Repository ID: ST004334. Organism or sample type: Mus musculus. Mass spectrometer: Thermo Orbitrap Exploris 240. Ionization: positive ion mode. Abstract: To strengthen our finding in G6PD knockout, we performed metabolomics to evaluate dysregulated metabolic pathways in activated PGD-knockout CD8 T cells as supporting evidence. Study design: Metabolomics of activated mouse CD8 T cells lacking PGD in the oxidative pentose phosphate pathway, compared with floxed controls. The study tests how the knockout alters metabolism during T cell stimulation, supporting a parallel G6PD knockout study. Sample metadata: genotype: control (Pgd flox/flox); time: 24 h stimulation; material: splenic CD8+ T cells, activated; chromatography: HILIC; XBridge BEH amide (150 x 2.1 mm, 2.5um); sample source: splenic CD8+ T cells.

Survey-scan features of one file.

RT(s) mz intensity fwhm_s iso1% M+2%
138 805.602 6.7e4 5 - -
138 686.574 4.4e4 4 - -
139 136.112 7.0e5 36 - -
139 288.199 6.0e5 4 - -
139 411.105 5.8e5 5 - -
139 762.560 5.7e5 7 51 12
139 691.315 5.2e5 6 29 -
139 676.305 4.3e5 7 28 -
139 353.048 3.6e5 6 20 -
139 646.258 3.1e5 7 26 -
139 733.326 2.5e5 6 27 -
139 801.571 2.4e5 8 51 -
139 751.337 2.3e5 6 30 -
139 777.571 2.2e5 9 49 -
139 705.295 2.2e5 7 - -
139 752.539 2.1e5 7 56 -
139 667.191 2.1e5 4 - -
139 688.268 1.6e5 7 - -
139 707.311 1.6e5 8 - -
139 723.306 1.5e5 7 - -
139 775.556 1.5e5 8 61 -
139 695.360 1.5e5 4 - -
139 693.331 1.4e5 5 - -
139 817.260 1.3e5 5 67 -
139 672.272 1.3e5 9 - -
139 743.242 1.2e5 5 74 -
139 663.285 1.2e5 5 - -
139 773.540 1.1e5 7 58 -
139 386.327 1.0e5 4 - -
139 658.293 9.2e4 6 - -
139 724.509 9.1e4 4 - -
139 744.469 8.4e4 4 - -
139 794.549 8.4e4 6 - -
139 726.531 8.3e4 5 - -
139 386.309 7.5e4 3 - -
139 327.232 7.2e4 4 - -
139 168.123 6.4e4 9 - -
139 846.630 4.3e4 4 - -
140 819.581 3.9e5 9 61 26
140 698.500 2.2e5 7 50 -
